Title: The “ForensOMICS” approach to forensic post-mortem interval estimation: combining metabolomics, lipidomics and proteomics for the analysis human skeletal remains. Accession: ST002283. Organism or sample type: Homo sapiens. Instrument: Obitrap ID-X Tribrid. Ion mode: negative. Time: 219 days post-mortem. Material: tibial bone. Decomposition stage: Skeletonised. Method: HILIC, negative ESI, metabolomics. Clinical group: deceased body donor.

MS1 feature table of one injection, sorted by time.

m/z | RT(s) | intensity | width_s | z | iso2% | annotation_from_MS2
618.520 | 473 | 6.7e5 | 4 | 1 | 32 |
645.540 | 473 | 2.0e5 | 4 | 1 | - |
721.488 | 474 | 2.5e5 | 5 | 1 | - |
742.536 | 480 | 2.0e5 | 5 | 1 | 12 |
818.588 | 482 | 3.3e5 | 5 | 1 | 17 | PC 35:1, C43H84NO8P [M+HCOO]-
584.523 | 482 | 1.1e6 | 6 | 1 | 9 |
844.603 | 483 | 6.8e5 | 6 | 1 | 15 | PC 37:2, C45H86NO8P [M+HCOO]-
574.495 | 483 | 5.5e5 | 6 | 1 | 31 |
827.586 | 484 | 2.1e5 | 6 | 1 | 16 |
601.514 | 484 | 2.1e5 | 6 | - | - |
725.606 | 485 | 4.5e5 | 6 | 1 | 18 |
771.611 | 485 | 2.0e5 | 6 | 1 | 20 |
1165.256 | 489 | 2.3e5 | 5 | 1 | 57 |
1163.257 | 489 | 1.6e5 | 5 | - | - |
1173.286 | 489 | 6.7e5 | 5 | 1 | 104 |
1164.258 | 489 | 2.0e5 | 5 | - | - |
596.524 | 490 | 1.3e6 | 5 | 1 | 8 | C36H70NO5-
586.495 | 490 | 7.3e5 | 5 | 1 | 29 |
613.513 | 490 | 2.8e5 | 5 | 1 | - |
730.537 | 491 | 2.2e5 | 6 | 1 | 16 |
756.551 | 492 | 3.2e5 | 5 | 1 | 12 |
584.523 | 493 | 1.3e6 | 5 | 1 | 8 |
574.495 | 493 | 6.1e5 | 5 | 1 | 34 |
601.514 | 493 | 2.8e5 | 6 | - | - |
831.653 | 493 | 1.9e5 | 5 | 1 | - |
770.568 | 493 | 2.0e5 | 5 | 1 | 14 | C43H82NO8P [M-H]-
523.507 | 494 | 1.9e6 | 6 | 1 | 9 | C34H67O3-
591.495 | 494 | 2.0e5 | 6 | 1 | 11 |
563.339 | 495 | 5.7e5 | 5 | 1 | 13 |
609.344 | 495 | 2.9e5 | 5 | 1 | 24 |
599.316 | 495 | 2.5e5 | 5 | 1 | 47 |
626.534 | 495 | 2.4e5 | 8 | - | - | C37H72NO6-
829.641 | 496 | 2.9e5 | 5 | 1 | - | SM 40:2;O2, C45H89N2O6P [M+HCOO]-
832.604 | 496 | 2.6e5 | 5 | 1 | 12 |
598.495 | 497 | 2.4e5 | 7 | 1 | 21 |
608.524 | 497 | 4.7e5 | 8 | 1 | - | C37H70NO5-
610.538 | 498 | 5.4e5 | 6 | 1 | 10 | C37H72NO5-
803.625 | 498 | 3.8e5 | 6 | 1 | - | SM 38:1;O2, C43H87N2O6P [M+HCOO]-
600.510 | 498 | 2.9e5 | 5 | - | - |
473.398 | 499 | 5.7e5 | 5 | 1 | 8 | C31H53O3-
575.538 | 499 | 2.4e5 | 12 | 1 | 14 |
549.523 | 500 | 5.1e5 | 15 | 1 | 11 | C36H69O3-
855.656 | 500 | 4.7e5 | 5 | 1 | 17 | SM 42:3;O2, C47H91N2O6P [M+HCOO]-
640.550 | 500 | 2.7e5 | 4 | 1 | 10 | C38H74NO6-
630.521 | 500 | 1.6e5 | 5 | 1 | 33 |
771.611 | 502 | 1.8e5 | 7 | - | - |
725.606 | 502 | 8.0e5 | 7 | 1 | 17 |
559.344 | 503 | 2.9e5 | 87 | - | - |
481.329 | 503 | 3.6e5 | 114 | - | - |
992.713 | 505 | 2.4e5 | 5 | 1 | 19 |
730.436 | 506 | 4.8e5 | 82 | - | - |
691.596 | 506 | 1.8e5 | 5 | 1 | - | C42H79N2O5-
684.567 | 507 | 2.4e5 | 5 | 1 | 41 |
739.622 | 508 | 7.5e5 | 8 | 1 | 12 |
694.596 | 508 | 4.4e5 | 5 | 1 | 11 | C42H80NO6-
674.462 | 513 | 2.1e5 | 5 | 1 | 17 |
724.516 | 513 | 2.6e5 | 8 | 1 | - |
600.510 | 514 | 1.3e6 | 7 | 1 | 25 |
732.552 | 514 | 2.3e5 | 5 | 1 | 17 |
610.539 | 515 | 2.7e6 | 7 | 1 | 26 | C37H72NO5-
627.529 | 515 | 5.1e5 | 9 | 1 | - |
602.528 | 515 | 1.9e5 | 4 | 1 | 62 |
858.619 | 516 | 1.8e6 | 5 | 1 | 15 | PC 38:2, C46H88NO8P [M+HCOO]-
926.606 | 516 | 2.9e5 | 5 | 1 | 21 | C48H90NNaO12P-
678.526 | 516 | 1.7e5 | 8 | 1 | - | C38H73NNaO7-
1007.731 | 517 | 2.4e5 | 10 | - | - |
743.580 | 517 | 2.3e5 | 13 | 1 | 16 |
843.656 | 518 | 4.2e5 | 5 | 1 | 13 | SM 41:2;O2, C46H91N2O6P [M+HCOO]-
652.549 | 518 | 2.3e5 | 6 | 1 | - | C39H74NO6-
645.617 | 520 | 2.8e5 | 5 | 1 | 11 |
636.555 | 520 | 4.8e5 | 6 | 1 | 11 | C39H74NO5-
626.526 | 520 | 2.8e5 | 6 | - | - |
731.439 | 522 | 2.9e5 | 82 | - | - |
771.611 | 522 | 2.6e5 | 6 | 1 | 13 |
725.606 | 522 | 2.5e5 | 17 | - | - |
1006.728 | 523 | 3.4e5 | 11 | - | - |
683.420 | 523 | 3.3e5 | 99 | 1 | 30 |
716.602 | 524 | 1.0e6 | 5 | 1 | 11 |
706.573 | 524 | 8.3e5 | 5 | 1 | 35 |
784.584 | 524 | 4.6e5 | 5 | 1 | 16 |
770.568 | 524 | 2.6e5 | 5 | 1 | 16 |
670.596 | 524 | 1.7e5 | 5 | 1 | 14 |
739.622 | 525 | 6.9e5 | 6 | 1 | 15 |
708.612 | 528 | 3.9e5 | 5 | 1 | 16 |
698.583 | 529 | 2.4e5 | 5 | - | - |
612.555 | 530 | 3.6e5 | 6 | 1 | 12 |
602.526 | 530 | 2.1e5 | 5 | 1 | 33 |
609.555 | 532 | 2.7e5 | 4 | 1 | 10 |
1020.744 | 535 | 3.3e5 | 10 | 1 | 23 |
698.591 | 537 | 5.5e5 | 5 | 1 | 14 | C40H79NO5 [M+HCOO]-
688.563 | 537 | 2.9e5 | 5 | 1 | 31 |
624.555 | 537 | 2.2e5 | 6 | 1 | 13 |
686.591 | 537 | 1.7e5 | 5 | 1 | - | C40H80NO7-
857.672 | 539 | 2.0e6 | 5 | 1 | 20 | SM 42:2;O2, C47H93N2O6P [M+HCOO]-
925.659 | 539 | 4.0e5 | 5 | 1 | 16 |
636.555 | 539 | 4.2e5 | 6 | 1 | - | C39H74NO5-
612.555 | 539 | 3.4e5 | 5 | 1 | 10 |
870.664 | 540 | 2.0e5 | 5 | 1 | 19 |
626.526 | 540 | 1.7e5 | 6 | 1 | 36 |
831.657 | 542 | 1.1e6 | 5 | 1 | 14 |
899.643 | 542 | 2.2e5 | 5 | 1 | 13 |
577.554 | 543 | 2.2e5 | 12 | 1 | 11 |
551.539 | 544 | 4.5e5 | 6 | 1 | 10 | C36H71O3-
730.618 | 545 | 1.1e6 | 5 | 1 | 11 |
720.589 | 545 | 6.6e5 | 5 | 1 | 38 |
684.612 | 545 | 1.9e5 | 5 | 1 | 15 |
798.602 | 545 | 1.8e5 | 5 | 1 | 16 |
854.669 | 550 | 5.6e5 | 5 | 1 | 17 | C49H92NO10-
844.638 | 550 | 2.1e5 | 5 | 1 | 36 |
1034.759 | 551 | 2.0e5 | 6 | 1 | 23 |
696.612 | 552 | 1.8e5 | 6 | 1 | - |
828.653 | 554 | 3.0e5 | 5 | 1 | 18 |
739.620 | 554 | 1.9e5 | 8 | 1 | 18 |
664.586 | 555 | 7.2e5 | 5 | - | - | C41H78NO5-
655.561 | 557 | 3.1e5 | 10 | - | - |
725.606 | 557 | 1.8e5 | 6 | - | - |
700.607 | 557 | 4.6e6 | 5 | 1 | 12 | C40H81NO5 [M+HCOO]-
690.578 | 557 | 2.3e6 | 5 | 1 | 39 | C40H81NO5 [M+Cl]-
638.570 | 557 | 1.5e6 | 5 | 1 | 9 |
628.541 | 557 | 7.0e5 | 6 | 1 | 36 |
768.594 | 557 | 6.7e5 | 5 | 1 | 13 | C42H83NNaO9-
717.597 | 557 | 4.7e5 | 5 | 1 | 10 |
772.483 | 557 | 4.6e5 | 113 | - | - |
771.611 | 557 | 3.8e5 | 6 | 1 | 17 |
654.600 | 557 | 3.2e5 | 5 | 1 | - |
814.584 | 557 | 2.3e5 | 4 | 1 | 26 |
702.578 | 557 | 1.8e5 | 5 | 1 | 17 |
712.607 | 558 | 3.0e5 | 5 | 1 | 28 | C42H82NO7-
690.602 | 559 | 4.9e5 | 7 | 1 | 14 |
680.574 | 559 | 4.7e5 | 6 | - | - |
549.498 | 560 | 2.9e5 | 5 | 1 | 8 |
681.577 | 561 | 2.7e5 | 9 | - | - |
726.620 | 561 | 1.9e5 | 11 | 1 | - |
845.671 | 562 | 4.9e5 | 5 | 1 | 15 | SM 41:1;O2, C46H93N2O6P [M+HCOO]-
654.557 | 562 | 4.3e5 | 5 | - | - |
665.589 | 562 | 3.5e5 | 6 | 1 | - |
858.664 | 562 | 2.7e5 | 5 | 1 | 20 |
773.485 | 564 | 2.7e5 | 103 | 1 | - |
744.633 | 564 | 8.5e6 | 5 | 1 | 14 |
734.605 | 564 | 5.2e6 | 5 | 1 | 37 |
698.627 | 564 | 1.5e6 | 5 | 1 | 10 | C42H84NO6-
812.620 | 564 | 1.3e6 | 5 | 1 | 13 | C44H87NNaO10-
761.623 | 564 | 5.6e5 | 5 | 1 | 13 |
858.610 | 564 | 2.6e5 | 5 | 1 | 32 |
783.644 | 564 | 2.4e5 | 4 | 1 | - |
802.590 | 564 | 1.8e5 | 5 | 1 | 47 |
880.606 | 565 | 2.4e5 | 5 | 1 | 19 |
527.445 | 567 | 1.4e7 | 5 | 1 | 8 | C35H59O3-
700.599 | 570 | 2.4e5 | 6 | - | - |
739.622 | 570 | 2.2e5 | 7 | 1 | 24 |
710.627 | 571 | 3.9e5 | 6 | 1 | 14 | C43H84NO6-
640.586 | 572 | 2.2e5 | 6 | 1 | - |
842.669 | 572 | 1.7e5 | 5 | 1 | 21 |
684.612 | 574 | 6.4e5 | 5 | 1 | 12 | C41H82NO6-
674.583 | 574 | 3.8e5 | 4 | 1 | 39 |
678.602 | 574 | 1.5e6 | 5 | 1 | 13 | C42H80NO5-
668.573 | 574 | 8.7e5 | 4 | 1 | 35 |
708.611 | 574 | 2.2e5 | 5 | 1 | - | C43H82NO6-
695.592 | 574 | 2.2e5 | 5 | 1 | - |
698.583 | 574 | 1.8e5 | 4 | 1 | - |
714.623 | 576 | 2.8e6 | 5 | 1 | 12 | C41H83NO5 [M+HCOO]-
704.594 | 576 | 1.8e6 | 5 | 1 | 37 |
726.622 | 576 | 7.7e5 | 5 | 1 | 15 | C42H83NO5 [M+HCOO]-
716.594 | 576 | 4.7e5 | 5 | 1 | 36 |
782.610 | 576 | 3.5e5 | 5 | 1 | 15 | C43H85NNaO9-
731.613 | 576 | 2.7e5 | 5 | 1 | 16 |
652.586 | 577 | 4.6e5 | 5 | 1 | 10 |
642.557 | 577 | 2.4e5 | 5 | 1 | 30 |
668.616 | 577 | 1.9e5 | 5 | 1 | 12 |
682.596 | 577 | 1.9e5 | 6 | 1 | - |
859.687 | 580 | 1.5e6 | 5 | 1 | 15 |
872.679 | 580 | 6.6e5 | 4 | 1 | 16 | C49H94NO11-
691.534 | 580 | 5.6e5 | 108 | - | - |
927.674 | 580 | 2.5e5 | 5 | 1 | 21 | C49H97N2NaO10P-
640.586 | 580 | 2.4e5 | 5 | 1 | 16 | C39H78NO5-
692.537 | 582 | 2.9e5 | 109 | 1 | - |
758.648 | 583 | 6.0e5 | 5 | 1 | 14 |
748.620 | 583 | 4.6e5 | 5 | 1 | 39 |
605.585 | 585 | 2.6e5 | 11 | 1 | 12 |
631.601 | 588 | 2.1e5 | 11 | 1 | - |
796.594 | 589 | 2.2e5 | 31 | - | - |
952.754 | 589 | 2.1e5 | 5 | 1 | 24 |
856.685 | 589 | 4.5e5 | 5 | 1 | 19 | C49H94NO10-
682.588 | 591 | 2.7e6 | 5 | 1 | 35 |
709.608 | 591 | 7.3e5 | 5 | 1 | 11 |
698.627 | 591 | 2.8e5 | 5 | 1 | 13 |
676.622 | 591 | 2.0e5 | 6 | 1 | - |
806.590 | 591 | 1.7e5 | 2 | 1 | - |
692.617 | 592 | 5.8e6 | 4 | 1 | 12 | C43H82NO5-
760.605 | 592 | 4.1e5 | 5 | 1 | 18 | C44H83NNaO7-
728.638 | 594 | 1.2e7 | 5 | 1 | 13 | C43H86NO7-
718.610 | 594 | 5.7e6 | 6 | 1 | 40 | C42H85NO5 [M+Cl]-
796.626 | 594 | 1.6e6 | 5 | 1 | 15 |
745.628 | 594 | 8.4e5 | 6 | 1 | 14 |
842.615 | 594 | 4.4e5 | 5 | 1 | 29 |
864.612 | 594 | 3.7e5 | 5 | 1 | 13 |
767.649 | 594 | 2.7e5 | 5 | 1 | 13 |
786.596 | 594 | 1.9e5 | 5 | 1 | 39 |
696.612 | 594 | 2.2e5 | 6 | 1 | - |
666.602 | 595 | 4.0e6 | 5 | 1 | 10 | C41H80NO5-
